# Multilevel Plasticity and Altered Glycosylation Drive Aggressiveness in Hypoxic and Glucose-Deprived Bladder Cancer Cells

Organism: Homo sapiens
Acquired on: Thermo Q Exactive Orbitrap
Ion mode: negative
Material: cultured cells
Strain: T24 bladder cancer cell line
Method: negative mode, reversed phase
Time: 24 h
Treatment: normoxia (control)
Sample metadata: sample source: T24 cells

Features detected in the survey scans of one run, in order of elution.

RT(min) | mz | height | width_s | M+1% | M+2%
3.75 | 139.977 | 6.5e4 | 7 | - | -
3.77 | 307.868 | 5.7e5 | 269 | - | -
3.77 | 317.034 | 1.4e5 | 14 | - | -
3.77 | 242.901 | 1.3e5 | 265 | - | -
3.77 | 356.893 | 8.3e4 | 102 | - | -
3.77 | 267.911 | 7.1e4 | 8 | - | -
3.79 | 264.874 | 9.1e4 | 190 | - | -
3.79 | 190.935 | 8.3e4 | 10 | - | -
3.79 | 173.957 | 7.9e4 | 9 | - | -
3.79 | 333.793 | 7.4e4 | 16 | - | -
3.79 | 187.847 | 6.3e4 | 13 | - | -
3.81 | 324.847 | 1.5e5 | 240 | - | -
3.81 | 337.893 | 6.9e4 | 26 | - | -
3.81 | 193.911 | 6.7e4 | 9 | - | -
3.81 | 322.918 | 6.0e4 | 17 | - | -
3.84 | 276.915 | 4.7e5 | 271 | - | -
3.84 | 187.134 | 2.7e5 | 7 | - | -
3.84 | 252.995 | 2.1e5 | 10 | - | -
3.84 | 272.188 | 1.5e5 | 5 | - | -
3.84 | 152.895 | 7.0e4 | 21 | - | -
3.86 | 300.891 | 3.8e5 | 190 | - | -
3.86 | 231.932 | 2.7e5 | 291 | - | -
3.86 | 267.899 | 2.1e5 | 177 | - | -
3.86 | 341.848 | 1.1e5 | 221 | - | -
3.86 | 375.817 | 7.1e4 | 20 | - | -
3.86 | 174.950 | 6.5e4 | 9 | - | -
3.86 | 189.870 | 6.3e4 | 12 | - | -
3.86 | 214.797 | 6.1e4 | 8 | - | -
3.86 | 190.919 | 5.4e4 | 9 | - | -
3.88 | 315.826 | 4.1e5 | 232 | - | -
3.88 | 259.120 | 3.0e5 | 5 | - | -
3.88 | 380.867 | 2.8e5 | 187 | - | -
3.88 | 300.833 | 1.6e5 | 278 | - | -
3.88 | 309.862 | 1.2e5 | 202 | - | -
3.88 | 178.970 | 1.1e5 | 123 | - | -
3.88 | 212.958 | 7.8e4 | 40 | - | -
3.88 | 187.854 | 7.0e4 | 13 | - | -
3.88 | 392.848 | 6.7e4 | 12 | - | -
3.88 | 362.876 | 5.8e4 | 8 | - | -
3.90 | 239.093 | 5.6e5 | 8 | - | -
3.90 | 192.933 | 1.5e5 | 266 | - | -
3.90 | 151.112 | 1.4e5 | 5 | - | -
3.90 | 396.790 | 1.3e5 | 190 | - | -
3.90 | 195.103 | 8.4e4 | 5 | - | -
3.90 | 296.949 | 8.1e4 | 63 | - | -
3.90 | 221.843 | 6.1e4 | 10 | - | -
3.92 | 173.118 | 3.2e5 | 8 | - | -
3.92 | 213.917 | 1.2e5 | 240 | - | -
3.92 | 175.873 | 9.9e4 | 269 | - | -
3.92 | 171.871 | 7.2e4 | 17 | - | -
3.94 | 408.790 | 1.2e5 | 187 | - | -
3.94 | 219.176 | 9.2e4 | 35 | - | -
3.94 | 308.886 | 7.7e4 | 10 | - | -
3.94 | 297.932 | 7.4e4 | 50 | - | -
3.94 | 290.804 | 7.2e4 | 64 | - | -
3.94 | 307.938 | 6.6e4 | 18 | - | -
3.97 | 185.118 | 4.2e5 | 8 | - | -
3.97 | 236.097 | 2.3e5 | 7 | - | -
3.97 | 370.839 | 1.4e5 | 185 | - | -
3.97 | 322.892 | 1.0e5 | 190 | - | -
3.97 | 178.985 | 9.6e4 | 22 | - | -
3.97 | 230.964 | 9.2e4 | 56 | - | -
3.97 | 275.881 | 6.9e4 | 21 | - | -
3.97 | 175.951 | 6.8e4 | 23 | - | -
3.99 | 176.960 | 1.7e5 | 174 | - | -
3.99 | 214.891 | 1.0e5 | 8 | - | -
3.99 | 190.935 | 1.0e5 | 29 | - | -
3.99 | 178.920 | 8.2e4 | 9 | - | -
3.99 | 260.933 | 7.8e4 | 42 | - | -
3.99 | 163.839 | 7.8e4 | 21 | - | -
3.99 | 296.831 | 7.3e4 | 42 | - | -
3.99 | 376.852 | 6.0e4 | 14 | - | -
4.01 | 387.843 | 9.4e4 | 63 | - | -
4.01 | 296.841 | 8.5e4 | 171 | - | -
4.01 | 177.966 | 8.5e4 | 29 | - | -
4.01 | 208.098 | 7.8e4 | 44 | - | -
4.01 | 328.837 | 7.6e4 | 21 | - | -
4.01 | 193.090 | 7.4e4 | 5 | - | -
4.01 | 101.924 | 6.7e4 | 31 | - | -
4.01 | 240.830 | 6.6e4 | 18 | - | -
4.01 | 308.935 | 6.5e4 | 26 | - | -
4.01 | 317.803 | 5.8e4 | 8 | - | -
4.03 | 321.890 | 1.8e5 | 199 | - | -
4.03 | 352.852 | 1.3e5 | 174 | - | -
4.03 | 685.203 | 1.2e5 | 9 | - | -
4.03 | 174.968 | 8.9e4 | 18 | - | -
4.03 | 358.974 | 8.2e4 | 111 | - | -
4.03 | 407.793 | 6.6e4 | 18 | - | -
4.05 | 262.860 | 2.2e5 | 240 | - | -
4.05 | 342.825 | 1.6e5 | 245 | - | -
4.05 | 187.014 | 6.9e4 | 22 | - | -
4.05 | 162.983 | 5.5e4 | 10 | - | -
4.07 | 289.103 | 2.8e5 | 5 | - | -
4.07 | 479.023 | 1.4e5 | 5 | - | -
4.07 | 326.905 | 7.2e4 | 31 | - | -
4.12 | 332.796 | 7.1e4 | 10 | - | -
4.12 | 362.876 | 6.3e4 | 25 | - | -
4.14 | 317.823 | 1.4e5 | 202 | - | -
4.14 | 243.904 | 8.5e4 | 132 | - | -
4.14 | 246.927 | 7.5e4 | 27 | - | -
4.14 | 254.942 | 6.7e4 | 31 | - | -
4.14 | 187.870 | 6.6e4 | 24 | - | -
4.14 | 257.955 | 6.5e4 | 12 | - | -
4.14 | 257.820 | 6.5e4 | 5 | - | -
4.16 | 216.885 | 1.0e5 | 38 | - | -
4.16 | 189.870 | 7.5e4 | 9 | - | -
4.16 | 146.024 | 7.4e4 | 37 | - | -
4.18 | 327.219 | 2.3e5 | 7 | - | -
4.18 | 245.951 | 1.8e5 | 186 | - | -
4.18 | 147.938 | 1.8e5 | 274 | - | -
4.18 | 197.118 | 1.5e5 | 9 | - | -
4.18 | 334.865 | 1.1e5 | 271 | - | -
4.18 | 121.906 | 8.2e4 | 64 | - | -
4.18 | 226.981 | 6.9e4 | 30 | - | -
4.18 | 195.939 | 6.4e4 | 12 | - | -
4.18 | 392.849 | 6.2e4 | 12 | - | -
4.21 | 310.859 | 7.2e5 | 206 | - | -
4.21 | 325.855 | 7.0e5 | 245 | - | -
4.21 | 298.836 | 5.1e5 | 250 | - | -
4.21 | 178.916 | 4.4e5 | 258 | - | -
4.21 | 195.070 | 3.0e5 | 8 | - | -
4.21 | 287.800 | 2.5e5 | 198 | - | -
4.21 | 314.819 | 2.2e5 | 170 | - | -
4.21 | 434.869 | 1.9e5 | 191 | - | -
4.21 | 314.829 | 1.3e5 | 236 | - | -
4.21 | 438.823 | 1.1e5 | 154 | - | -
4.21 | 214.891 | 1.1e5 | 10 | - | -
4.21 | 229.964 | 1.0e5 | 65 | - | -
4.21 | 277.916 | 9.6e4 | 161 | - | -
4.21 | 305.083 | 8.8e4 | 5 | - | -
4.21 | 175.018 | 8.7e4 | 126 | - | -
4.21 | 315.806 | 8.4e4 | 183 | - | -
4.21 | 283.876 | 8.3e4 | 39 | - | -
4.21 | 305.911 | 7.9e4 | 33 | - | -
4.21 | 214.964 | 7.6e4 | 44 | - | -
4.21 | 171.871 | 7.2e4 | 27 | - | -
4.21 | 341.837 | 7.0e4 | 12 | - | -
4.21 | 294.880 | 7.0e4 | 13 | - | -
4.21 | 258.953 | 6.3e4 | 5 | - | -
4.23 | 342.845 | 3.3e5 | 173 | - | -
4.23 | 119.914 | 1.6e5 | 279 | - | -
4.23 | 306.774 | 1.0e5 | 266 | - | -
4.23 | 316.816 | 8.5e4 | 39 | - | -
4.23 | 125.096 | 7.2e4 | 7 | - | -
4.23 | 187.869 | 6.8e4 | 16 | - | -
4.23 | 99.008 | 5.8e4 | 10 | - | -
4.25 | 239.093 | 1.3e5 | 9 | - | -
4.25 | 169.087 | 1.3e5 | 35 | - | -
4.25 | 239.129 | 1.0e5 | 8 | - | -
4.25 | 187.929 | 8.0e4 | 46 | - | -
4.27 | 324.858 | 2.1e5 | 237 | - | -
4.27 | 167.107 | 1.5e5 | 7 | - | -
4.27 | 353.850 | 1.4e5 | 208 | - | -
4.27 | 397.857 | 9.9e4 | 132 | - | -
4.29 | 685.204 | 2.6e5 | 9 | 38 | -
4.29 | 298.131 | 1.1e5 | 5 | - | -
4.29 | 252.904 | 1.0e5 | 118 | - | -
4.29 | 178.920 | 7.9e4 | 12 | - | -
4.29 | 522.775 | 6.1e4 | 10 | - | -
4.31 | 308.886 | 8.3e4 | 9 | - | -
4.31 | 103.039 | 7.4e4 | 37 | - | -
4.31 | 275.881 | 6.2e4 | 35 | - | -
4.34 | 386.843 | 5.0e5 | 266 | - | -
4.34 | 464.824 | 8.5e4 | 144 | - | -
4.36 | 183.005 | 7.1e5 | 12 | - | -
4.36 | 225.909 | 1.2e5 | 207 | - | -
4.38 | 372.135 | 5.8e5 | 7 | - | -
4.38 | 388.108 | 4.2e5 | 5 | - | -
4.38 | 310.165 | 3.5e5 | 7 | - | -
4.38 | 278.154 | 3.1e5 | 5 | - | -
4.38 | 326.130 | 2.4e5 | 5 | - | -
4.38 | 472.060 | 2.3e5 | 5 | - | -
4.38 | 348.162 | 2.2e5 | 5 | - | -
4.38 | 359.093 | 1.7e5 | 5 | - | -
4.38 | 332.073 | 1.7e5 | 7 | - | -
4.38 | 395.069 | 1.5e5 | 5 | - | -
4.38 | 356.158 | 1.1e5 | 5 | - | -
4.38 | 246.966 | 8.7e4 | 59 | - | -
4.38 | 241.145 | 7.8e4 | 8 | - | -
4.38 | 169.907 | 7.6e4 | 67 | - | -
4.38 | 333.793 | 7.5e4 | 25 | - | -
4.38 | 307.938 | 7.4e4 | 20 | - | -
4.38 | 187.869 | 7.4e4 | 38 | - | -
4.38 | 328.837 | 6.9e4 | 26 | - | -
4.40 | 456.239 | 2.9e5 | 5 | - | -
4.40 | 376.157 | 1.4e5 | 5 | - | -
4.40 | 389.126 | 1.3e5 | 5 | - | -
4.40 | 163.839 | 1.1e5 | 26 | - | -
4.40 | 276.898 | 9.7e4 | 183 | - | -
4.40 | 318.908 | 8.2e4 | 51 | - | -
4.40 | 256.839 | 7.9e4 | 58 | - | -
4.40 | 75.008 | 7.6e4 | 55 | - | -
4.42 | 222.914 | 5.2e5 | 237 | - | -
4.42 | 214.797 | 7.1e4 | 10 | - | -
4.44 | 317.034 | 3.1e5 | 7 | - | -
4.44 | 101.951 | 2.4e5 | 367 | - | -
4.44 | 301.062 | 2.3e5 | 7 | - | -
4.44 | 413.304 | 2.3e5 | 5 | - | -
4.44 | 196.926 | 1.3e5 | 249 | - | -
4.44 | 79.956 | 1.3e5 | 261 | - | -
4.44 | 323.860 | 1.0e5 | 246 | - | -
4.44 | 120.898 | 9.8e4 | 189 | - | -
4.44 | 178.924 | 9.3e4 | 105 | - | -
4.44 | 305.083 | 9.2e4 | 7 | - | -
4.44 | 201.150 | 8.5e4 | 7 | - | -
4.44 | 294.983 | 7.6e4 | 7 | - | -
4.44 | 194.990 | 7.6e4 | 33 | - | -
4.44 | 169.887 | 6.5e4 | 24 | - | -
4.47 | 187.793 | 6.4e4 | 12 | - | -
4.47 | 185.082 | 5.8e4 | 10 | - | -
4.49 | 173.118 | 5.7e5 | 8 | - | -
4.49 | 188.933 | 5.2e5 | 286 | - | -
4.49 | 357.063 | 1.9e5 | 8 | - | -
4.49 | 201.113 | 1.2e5 | 24 | - | -
4.49 | 128.959 | 1.0e5 | 446 | - | -
4.49 | 174.894 | 8.2e4 | 13 | - | -
4.49 | 193.911 | 7.7e4 | 37 | - | -
4.49 | 221.843 | 6.7e4 | 27 | - | -
4.49 | 146.024 | 6.2e4 | 31 | - | -
4.51 | 438.858 | 1.1e5 | 85 | - | -
4.51 | 297.932 | 8.1e4 | 42 | - | -
4.51 | 156.939 | 7.9e4 | 12 | - | -
4.51 | 257.820 | 6.5e4 | 12 | - | -
4.51 | 407.793 | 5.8e4 | 8 | - | -
4.53 | 325.834 | 1.4e5 | 273 | - | -
4.53 | 483.808 | 1.4e5 | 152 | - | -
4.53 | 338.920 | 1.0e5 | 179 | - | -
4.53 | 538.749 | 7.9e4 | 31 | - | -
4.53 | 157.863 | 6.5e4 | 18 | - | -
4.53 | 310.932 | 5.6e4 | 9 | - | -
4.55 | 227.129 | 1.1e5 | 12 | - | -
4.55 | 214.891 | 1.1e5 | 10 | - | -
4.55 | 310.895 | 1.0e5 | 165 | - | -
4.55 | 310.903 | 8.1e4 | 33 | - | -
4.55 | 101.924 | 7.2e4 | 16 | - | -
4.55 | 195.939 | 6.1e4 | 13 | - | -
4.55 | 249.870 | 6.0e4 | 22 | - | -
4.58 | 152.035 | 6.7e5 | 8 | - | -
4.58 | 354.868 | 1.7e5 | 157 | - | -
4.58 | 168.931 | 9.5e4 | 162 | - | -
4.58 | 175.017 | 8.4e4 | 64 | - | -
4.58 | 338.842 | 6.6e4 | 13 | - | -
4.60 | 491.121 | 3.7e5 | 7 | 24 | -
4.60 | 450.846 | 3.5e5 | 193 | - | -
4.60 | 230.987 | 8.2e4 | 5 | - | -
4.60 | 316.871 | 7.0e4 | 33 | - | -
4.60 | 212.958 | 6.0e4 | 9 | - | -
4.62 | 297.839 | 1.7e5 | 266 | - | -
4.64 | 244.138 | 3.3e5 | 9 | - | -
4.64 | 326.831 | 1.7e5 | 242 | - | -
4.66 | 258.917 | 4.3e5 | 304 | - | -
4.66 | 467.836 | 1.2e5 | 132 | - | -
4.66 | 308.935 | 7.4e4 | 24 | - | -
4.66 | 313.822 | 6.0e4 | 20 | - | -
4.68 | 376.814 | 1.4e5 | 273 | - | -
4.68 | 397.857 | 8.4e4 | 38 | - | -
4.68 | 392.849 | 8.3e4 | 21 | - | -
4.68 | 311.859 | 6.4e4 | 20 | - | -
4.71 | 308.899 | 1.7e5 | 183 | - | -
4.71 | 267.849 | 8.4e4 | 51 | - | -
4.71 | 306.860 | 8.4e4 | 42 | - | -
4.71 | 375.817 | 7.3e4 | 29 | - | -
4.73 | 130.983 | 2.6e5 | 387 | - | -
4.73 | 369.843 | 1.0e5 | 160 | - | -
4.73 | 237.077 | 1.0e5 | 5 | - | -
4.73 | 222.900 | 8.8e4 | 112 | - | -
4.73 | 518.834 | 7.8e4 | 59 | - | -
4.73 | 332.796 | 7.4e4 | 18 | - | -
4.73 | 317.034 | 6.0e4 | 7 | - | -
4.73 | 130.965 | 5.7e4 | 14 | - | -
4.75 | 405.866 | 9.8e4 | 198 | - | -
4.75 | 214.890 | 9.8e4 | 11 | - | -
4.75 | 534.806 | 9.6e4 | 170 | - | -
4.75 | 309.868 | 7.8e4 | 52 | - | -
4.75 | 294.880 | 6.8e4 | 14 | - | -
4.75 | 196.944 | 6.6e4 | 16 | - | -
4.77 | 311.871 | 9.4e4 | 173 | - | -
4.77 | 186.874 | 7.2e4 | 22 | - | -
4.77 | 182.905 | 5.3e4 | 11 | - | -
4.79 | 431.230 | 7.7e4 | 5 | - | -
4.79 | 307.938 | 7.3e4 | 17 | - | -
4.79 | 175.951 | 7.0e4 | 37 | - | -
4.79 | 371.871 | 6.6e4 | 20 | - | -
4.79 | 240.830 | 6.0e4 | 13 | - | -
4.82 | 357.827 | 1.1e5 | 215 | - | -
4.82 | 281.856 | 7.8e4 | 45 | - | -
4.82 | 254.942 | 7.7e4 | 129 | - | -
4.82 | 362.876 | 6.9e4 | 13 | - | -
4.82 | 214.964 | 6.5e4 | 12 | - | -
4.82 | 179.041 | 6.1e4 | 8 | - | -
4.84 | 359.995 | 1.7e5 | 7 | - | -
4.84 | 339.840 | 1.1e5 | 266 | - | -
4.84 | 403.833 | 1.0e5 | 182 | - | -
4.84 | 100.953 | 1.0e5 | 270 | - | -
4.84 | 407.793 | 6.1e4 | 9 | - | -
4.84 | 163.951 | 6.1e4 | 14 | - | -
4.86 | 229.145 | 3.3e5 | 7 | - | -
4.86 | 318.892 | 1.9e5 | 267 | - | -
4.86 | 184.876 | 1.9e5 | 322 | - | -
4.86 | 343.822 | 1.3e5 | 204 | - | -
4.86 | 241.145 | 9.4e4 | 21 | - | -
4.86 | 190.935 | 9.2e4 | 54 | - | -
4.86 | 296.831 | 8.4e4 | 46 | - | -
4.88 | 230.883 | 5.7e5 | 331 | - | -
4.88 | 103.039 | 8.0e4 | 59 | - | -
4.88 | 101.924 | 7.3e4 | 12 | - | -
4.88 | 310.903 | 6.8e4 | 16 | - | -
4.88 | 316.826 | 6.8e4 | 13 | - | -
4.88 | 313.831 | 6.6e4 | 5 | - | -
4.88 | 326.844 | 6.2e4 | 13 | - | -
4.88 | 226.981 | 6.0e4 | 8 | - | -
4.88 | 139.006 | 5.9e4 | 11 | - | -
4.88 | 99.008 | 5.2e4 | 9 | - | -
4.90 | 338.890 | 1.5e5 | 160 | - | -
4.90 | 397.027 | 1.1e5 | 5 | - | -
4.90 | 226.913 | 1.1e5 | 151 | - | -
4.90 | 328.837 | 8.0e4 | 45 | - | -
4.90 | 109.051 | 5.8e4 | 9 | - | -
4.93 | 214.891 | 1.1e5 | 20 | - | -
4.93 | 316.816 | 8.0e4 | 35 | - | -
4.93 | 222.864 | 7.7e4 | 46 | - | -
4.93 | 169.887 | 6.3e4 | 13 | - | -
4.93 | 522.775 | 6.1e4 | 21 | - | -
4.93 | 124.983 | 5.6e4 | 8 | - | -
4.95 | 256.193 | 2.7e5 | 7 | - | -
4.95 | 123.008 | 7.5e4 | 26 | - | -
4.95 | 221.843 | 5.5e4 | 13 | - | -
4.97 | 241.911 | 2.1e5 | 200 | - | -
4.99 | 385.846 | 2.3e5 | 262 | - | -
4.99 | 176.961 | 1.8e5 | 69 | - | -
4.99 | 197.020 | 1.7e5 | 7 | - | -
4.99 | 176.969 | 6.4e4 | 21 | - | -
5.01 | 369.873 | 9.1e4 | 187 | - | -
5.01 | 424.785 | 8.0e4 | 29 | - | -
5.03 | 224.980 | 1.6e5 | 8 | - | -
5.03 | 127.112 | 1.1e5 | 5 | - | -
5.03 | 147.014 | 7.6e4 | 9 | - | -
5.03 | 538.749 | 6.5e4 | 16 | - | -
5.03 | 290.804 | 6.4e4 | 12 | - | -
5.06 | 232.880 | 2.1e5 | 324 | - | -
5.06 | 248.016 | 9.5e4 | 5 | - | -
5.06 | 226.945 | 7.4e4 | 42 | - | -
5.06 | 333.793 | 6.7e4 | 35 | - | -
5.06 | 135.970 | 6.0e4 | 8 | - | -
5.06 | 456.757 | 6.0e4 | 11 | - | -
5.08 | 139.112 | 1.8e5 | 8 | - | -
5.08 | 215.166 | 1.5e5 | 16 | - | -
5.08 | 165.940 | 9.3e4 | 112 | - | -
5.08 | 360.842 | 9.1e4 | 122 | - | -
5.08 | 324.880 | 8.5e4 | 141 | - | -
5.08 | 322.918 | 8.1e4 | 35 | - | -
5.08 | 308.886 | 7.9e4 | 58 | - | -
5.08 | 538.783 | 7.0e4 | 5 | - | -
5.08 | 371.870 | 5.1e4 | 8 | - | -
5.10 | 340.837 | 4.3e5 | 262 | - | -
5.10 | 179.071 | 1.7e5 | 7 | - | -
5.10 | 440.817 | 1.4e5 | 256 | - | -
5.10 | 367.013 | 9.5e4 | 7 | - | -
5.10 | 418.896 | 7.6e4 | 51 | - | -
5.12 | 203.937 | 2.0e5 | 314 | - | -
5.12 | 330.808 | 1.6e5 | 258 | - | -
5.12 | 243.904 | 9.1e4 | 62 | - | -
5.12 | 305.911 | 7.6e4 | 21 | - | -
5.12 | 75.008 | 7.5e4 | 28 | - | -
5.12 | 455.793 | 6.6e4 | 7 | - | -
5.14 | 327.849 | 2.3e5 | 265 | - | -
5.14 | 214.891 | 9.7e4 | 5 | - | -
5.14 | 202.009 | 8.4e4 | 75 | - | -
5.14 | 186.873 | 7.5e4 | 29 | - | -
5.14 | 195.939 | 6.8e4 | 39 | - | -
5.14 | 311.860 | 6.7e4 | 14 | - | -
5.17 | 227.129 | 2.4e5 | 7 | - | -
5.17 | 293.905 | 1.9e5 | 242 | - | -
5.17 | 196.921 | 1.7e5 | 191 | - | -
5.17 | 242.909 | 1.5e5 | 160 | - | -
5.17 | 272.884 | 1.5e5 | 281 | - | -
5.17 | 292.892 | 1.2e5 | 165 | - | -
5.17 | 324.865 | 1.2e5 | 122 | - | -
5.17 | 290.935 | 9.6e4 | 133 | - | -
5.17 | 299.836 | 8.4e4 | 105 | - | -
5.17 | 804.580 | 7.8e4 | 12 | - | -
5.17 | 163.951 | 6.1e4 | 16 | - | -
5.19 | 297.172 | 2.5e5 | 8 | - | -
5.19 | 191.932 | 2.5e5 | 287 | - | -
5.19 | 354.892 | 2.0e5 | 192 | - | -
5.19 | 465.821 | 1.9e5 | 177 | - | -
5.19 | 329.235 | 1.7e5 | 5 | - | -
5.19 | 159.982 | 7.3e4 | 51 | - | -
5.19 | 375.817 | 6.9e4 | 22 | - | -
5.19 | 240.830 | 6.5e4 | 12 | - | -
5.19 | 186.856 | 6.1e4 | 17 | - | -
5.19 | 139.006 | 6.0e4 | 8 | - | -
5.21 | 199.134 | 1.1e5 | 45 | - | -
5.21 | 150.920 | 1.1e5 | 206 | - | -
5.21 | 217.878 | 1.1e5 | 213 | - | -
5.21 | 384.848 | 1.0e5 | 225 | - | -
5.21 | 216.885 | 9.0e4 | 64 | - | -
5.21 | 222.874 | 7.5e4 | 13 | - | -
5.21 | 272.960 | 6.5e4 | 37 | - | -
5.21 | 235.927 | 6.2e4 | 21 | - | -
